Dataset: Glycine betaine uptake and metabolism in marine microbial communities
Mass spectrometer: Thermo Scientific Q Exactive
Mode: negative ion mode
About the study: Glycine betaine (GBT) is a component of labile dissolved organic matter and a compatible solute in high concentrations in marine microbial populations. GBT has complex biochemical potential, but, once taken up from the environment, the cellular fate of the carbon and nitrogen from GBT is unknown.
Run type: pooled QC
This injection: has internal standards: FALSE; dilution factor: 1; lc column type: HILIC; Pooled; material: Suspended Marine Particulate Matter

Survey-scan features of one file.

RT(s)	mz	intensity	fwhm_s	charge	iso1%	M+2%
1246	60.978	2.6e5	8	-	-	-
1246	378.874	1.3e5	9	-	-	-
1247	60.957	3.6e5	49	-	-	-
1247	389.871	2.1e5	27	-	-	-
1247	72.008	1.3e5	9	-	-	-
1247	398.870	1.2e5	7	-	-	-
1248	123.055	4.3e5	16	-	-	-
1248	193.073	2.0e5	11	-	-	-
1248	495.836	1.9e5	27	-	-	-
1248	60.974	1.6e5	17	-	-	-
1248	120.019	1.5e5	15	-	-	-
1248	225.089	1.4e5	7	-	-	-
1248	174.067	1.4e5	8	-	-	-
1248	204.089	1.4e5	15	-	-	-
1248	467.829	9.2e4	8	-	-	-
1249	450.842	1.7e5	15	-	-	-
1249	87.019	1.1e5	12	-	-	-
1250	172.062	2.8e5	8	-	-	-
1250	198.078	2.3e5	25	-	-	-
1250	201.078	1.7e5	20	-	-	-
1250	184.062	1.5e5	18	-	-	-
1250	162.078	1.5e5	8	-	-	-
1250	210.078	1.4e5	17	-	-	-
1250	451.852	1.4e5	6	-	-	-
1250	158.046	1.1e5	7	-	-	-
1251	60.967	3.3e5	5	-	-	-
1251	288.887	1.6e5	23	-	-	-
1252	500.816	1.9e5	53	-	-	-
1253	69.008	1.6e5	8	-	-	-
1253	191.093	1.1e5	9	-	-	-
1253	249.970	1.1e5	9	-	-	-
1254	67.029	1.8e5	11	-	-	-
1254	164.082	1.4e5	5	-	-	-
1254	100.003	1.4e5	11	-	-	-
1254	133.059	1.3e5	11	-	-	-
1254	228.089	1.2e5	8	-	-	-
1254	88.003	1.2e5	5	-	-	-
1254	188.057	1.1e5	6	-	-	-
1254	110.024	9.7e4	9	-	-	-
1255	512.823	1.5e5	18	-	-	-
1256	152.046	2.7e5	12	-	-	-
1256	76.987	2.3e5	8	-	-	-
1256	134.071	1.7e5	10	-	-	-
1257	459.841	1.7e5	48	-	-	-
1258	64.000	1.4e5	13	-	-	-
1258	373.873	1.1e5	10	-	-	-
1258	72.992	1.1e5	6	-	-	-
1259	61.027	2.6e5	18	-	-	-
1260	61.005	2.7e5	20	-	-	-
1260	365.884	1.4e5	9	-	-	-
1260	259.920	1.2e5	17	-	-	-
1260	178.062	1.2e5	13	-	-	-
1260	141.000	7.6e4	10	-	-	-
1260	266.929	8.7e4	14	-	-	-
1261	61.010	1.9e5	11	-	-	-
1262	61.003	3.2e5	16	-	-	-
1262	133.040	2.5e5	17	-	-	-
1262	484.838	1.7e5	14	-	-	-
1262	96.056	1.5e5	14	-	-	-
1262	151.050	1.3e5	12	-	-	-
1262	72.008	1.3e5	8	-	-	-
1262	258.910	1.3e5	8	-	-	-
1262	85.028	1.2e5	8	-	-	-
1262	196.062	9.9e4	13	-	-	-
1262	161.083	9.9e4	15	-	-	-
1263	414.848	1.7e5	24	-	-	-
1263	76.003	1.7e5	15	-	-	-
1263	112.998	1.1e5	7	-	-	-
1265	61.027	3.2e5	31	-	-	-
1265	372.893	7.8e4	8	-	-	-
1268	75.993	1.7e5	22	-	-	-
1268	350.869	1.0e5	7	-	-	-
1268	362.876	1.0e5	6	-	-	-
1269	61.004	2.7e5	25	-	-	-
1269	308.883	2.1e5	17	-	-	-
1269	255.901	1.2e5	7	-	-	-
1270	418.867	2.6e5	52	-	-	-
1270	361.866	2.2e5	8	-	-	-
1270	215.074	1.9e5	75	-	-	-
1271	89.023	1.4e5	25	-	-	-
1271	524.832	9.9e4	8	-	-	-
1272	226.054	2.8e5	32	-	-	-
1272	352.895	1.9e5	57	-	-	-
1272	171.138	1.1e5	8	-	-	-
1272	137.046	7.3e4	11	-	-	-
1273	96.008	2.7e5	35	-	-	-
1273	134.071	2.2e5	18	-	-	-
1273	139.050	2.1e5	17	-	-	-
1273	179.057	1.8e5	34	-	-	-
1273	200.057	1.4e5	6	-	-	-
1273	210.078	1.4e5	8	-	-	-
1273	188.057	1.2e5	13	-	-	-
1273	108.056	1.2e5	6	-	-	-
1273	158.046	1.1e5	10	-	-	-
1273	230.105	1.0e5	8	-	-	-
1273	104.024	1.0e5	8	-	-	-
1273	266.929	1.0e5	7	-	-	-
1274	60.975	1.8e5	14	-	-	-
1274	495.836	1.7e5	9	-	-	-
1274	127.050	1.6e5	23	-	-	-
